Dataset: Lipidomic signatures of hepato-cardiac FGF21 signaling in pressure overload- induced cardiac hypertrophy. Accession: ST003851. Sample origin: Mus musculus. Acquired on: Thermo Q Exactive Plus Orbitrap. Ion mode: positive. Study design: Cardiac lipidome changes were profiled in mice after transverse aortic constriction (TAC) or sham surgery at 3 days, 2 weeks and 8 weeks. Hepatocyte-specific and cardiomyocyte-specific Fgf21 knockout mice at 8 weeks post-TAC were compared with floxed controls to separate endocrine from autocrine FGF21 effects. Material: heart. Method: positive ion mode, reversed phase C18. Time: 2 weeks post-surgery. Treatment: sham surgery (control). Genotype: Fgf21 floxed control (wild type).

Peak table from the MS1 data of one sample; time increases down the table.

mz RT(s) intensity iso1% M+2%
169.1696 571 9.7e5 - -
757.5551 571 2.4e5 - -
607.3752 571 2.4e5 - -
1201.8792 571 2.1e5 - -
195.1224 571 1.6e5 - -
226.1198 571 1.4e5 - -
887.7183 571 1.3e5 - -
196.5224 571 7.2e4 - -
844.6215 573 4.3e5 48 -
802.5703 573 3.5e5 57 -
577.5189 573 2.7e5 46 -
756.5551 573 2.2e5 - -
607.3909 573 2.1e5 53 -
785.8778 573 2.0e5 - -
1208.8588 573 1.6e5 - -
686.4392 573 1.3e5 - -
170.0962 573 1.2e5 - -
688.5267 573 1.1e5 - -
684.5563 574 1.8e6 53 -
1342.9252 574 8.9e5 92 41
694.4949 574 5.1e5 54 -
824.5560 574 4.7e5 51 -
629.1175 574 2.0e5 66 -
723.5129 574 1.9e5 - -
833.5866 574 1.9e5 - -
796.5633 574 1.7e5 - -
667.5290 574 1.3e5 - -
732.6130 574 1.2e5 - -
210.1961 574 1.2e5 - -
192.0641 574 1.1e5 - -
551.2999 574 1.0e5 - -
778.5550 575 1.1e6 60 -
327.0773 575 4.1e5 25 -
1371.9602 575 3.1e5 54 -
1370.9571 575 2.2e5 - -
178.1587 575 1.9e5 - -
1325.8983 575 1.6e5 93 -
472.0889 575 1.3e5 - -
153.0696 575 1.2e5 - -
821.5879 575 1.1e5 - -
374.3411 575 1.1e5 - -
337.2728 575 9.6e4 - -
416.2484 575 7.4e4 - -
167.1540 577 1.7e6 - -
707.4917 577 1.2e6 - -
721.5062 577 1.2e6 - -
685.4345 577 3.3e5 - -
152.0618 577 1.9e5 - -
740.5209 577 1.6e5 - -
233.0357 577 1.5e5 - -
251.0462 577 1.5e5 - -
389.3964 577 1.2e5 - -
352.3049 577 7.4e4 - -
844.6526 578 1.2e6 51 20
171.1853 578 1.0e6 - -
796.5818 578 6.9e5 - -
274.1643 578 8.8e4 - -
172.1523 578 8.7e4 - -
274.2734 579 2.7e5 - -
830.6364 579 2.6e5 - -
628.7823 579 1.4e5 - -
903.6760 579 1.3e5 - -
372.2221 579 1.0e5 - -
738.5437 581 1.8e6 51 11
186.1962 581 8.4e4 - -
408.3675 581 8.2e4 - -
1486.0806 582 2.7e5 80 45
838.6047 582 2.1e5 - -
150.1276 582 2.0e5 - -
258.2785 582 9.9e4 - -
224.1277 584 1.4e6 - -
783.6355 584 1.9e5 - -
759.6082 584 1.8e5 - -
531.8994 584 1.7e5 80 -
564.5346 584 1.3e5 - -
360.2371 584 1.2e5 - -
769.2498 584 1.0e5 - -
194.4955 584 8.8e4 - -
194.4997 584 8.0e4 - -
790.5341 584 1.5e6 - -
835.5870 584 9.3e5 - -
784.5841 584 5.6e5 58 -
776.6171 584 2.2e5 - -
732.5904 584 9.8e4 - -
537.5350 586 5.5e5 49 -
851.6073 586 4.4e5 25 -
907.6709 586 4.2e5 30 -
830.5678 586 3.4e5 - -
194.3740 586 2.2e5 - -
631.5657 586 2.0e5 - -
860.6137 586 1.8e5 - -
845.6386 586 1.6e5 - -
884.6930 586 1.4e5 - -
195.1223 586 1.2e5 - -
767.8497 586 1.2e5 - -
194.3720 586 1.2e5 - -
394.3523 586 9.9e4 - -
194.5013 586 9.3e4 - -
219.1376 586 8.3e4 - -
201.7725 586 8.2e4 - -
438.2973 586 8.1e4 - -
378.2480 586 7.5e4 - -
855.6571 587 1.8e6 53 20
771.5456 587 1.1e6 - -
783.5721 587 6.7e5 - -
792.5868 587 6.2e5 60 -
790.5738 587 4.7e5 - -
714.5435 587 3.2e5 44 -
628.5001 587 2.9e5 - -
703.5753 587 1.6e5 - -
638.6086 587 1.3e5 - -
238.2272 587 1.2e5 - -
192.2603 587 1.1e5 - -
869.6733 588 1.3e6 49 13
771.6199 588 5.5e5 59 -
826.6054 588 1.9e5 - -
192.2628 588 1.8e5 - -
777.6166 588 1.8e5 - -
358.3671 588 1.0e5 - -
327.2524 588 7.7e4 - -
1486.1202 589 4.4e5 109 36
883.6888 589 1.6e5 - -
743.5806 589 1.2e5 - -
777.6462 590 8.2e5 49 -
791.5377 590 7.1e5 - -
906.6692 590 6.5e5 - -
874.6318 590 3.9e5 65 -
772.5475 590 1.8e5 - -
841.6416 590 1.7e5 - -
856.6401 590 1.4e5 - -
827.6261 590 1.4e5 - -
290.1592 590 1.2e5 - -
244.1903 590 9.5e4 - -
629.5030 590 8.1e4 - -
834.5840 591 1.6e6 - -
758.6060 591 3.0e5 - -
831.5726 591 1.7e5 - -
869.6524 591 1.7e5 - -
844.6357 591 1.6e5 - -
668.6190 591 1.3e5 59 -
639.6594 591 1.3e5 - -
737.5469 591 9.9e4 - -
297.2418 591 8.5e4 - -
632.5690 591 8.0e4 - -
269.2105 591 7.9e4 - -
750.5439 592 2.8e5 52 -
225.1311 592 2.2e5 - -
195.1223 592 1.3e5 - -
653.5246 592 1.3e5 - -
372.2221 592 9.1e4 - -
754.6183 592 7.9e4 - -
653.5505 593 4.3e5 53 -
806.5087 593 1.4e5 - -
803.6628 593 1.1e5 - -
1283.8175 593 1.0e5 - -
540.5344 594 1.7e5 - -
851.0887 594 7.4e4 - -
881.6722 596 2.6e5 83 -
822.5985 596 2.2e5 70 -
895.6899 596 1.9e5 41 -
568.0625 596 9.9e4 - -
327.0076 596 8.3e4 - -
816.5508 598 6.8e5 48 -
608.5246 598 3.0e5 43 -
337.2729 598 2.5e5 - -
892.6522 598 2.3e5 64 -
195.1223 598 1.8e5 - -
868.6531 598 1.7e5 - -
599.5031 598 1.5e5 35 -
334.2215 598 8.8e4 - -
448.2900 598 8.0e4 - -
796.6208 599 1.9e6 49 14
639.4957 599 6.2e5 42 -
662.5715 599 5.9e5 43 12
870.5975 599 4.2e5 67 17
617.5134 599 4.0e5 49 -
832.5829 599 3.3e5 - -
676.5871 599 2.2e5 52 -
655.4694 599 2.1e5 55 -
740.5566 599 1.7e5 44 -
767.6035 599 1.6e5 - -
348.2374 599 9.9e4 - -
661.5511 599 9.5e4 - -
806.6353 599 9.1e4 - -
362.2530 599 8.2e4 - -
776.6284 599 7.8e4 - -
406.2792 599 7.8e4 - -
316.2111 599 7.7e4 - -
624.6400 600 3.3e5 - -
839.6340 600 2.0e5 - -
846.6589 600 7.3e4 - -
629.1172 600 7.3e4 - -
856.5814 601 2.5e5 54 -
824.5574 601 1.3e5 65 -
707.4914 601 8.7e4 - -
838.5339 601 7.3e4 - -
842.6033 602 4.4e5 57 13
195.1224 602 1.5e5 - -
582.5926 602 1.2e5 - -
812.5199 602 8.5e4 - -
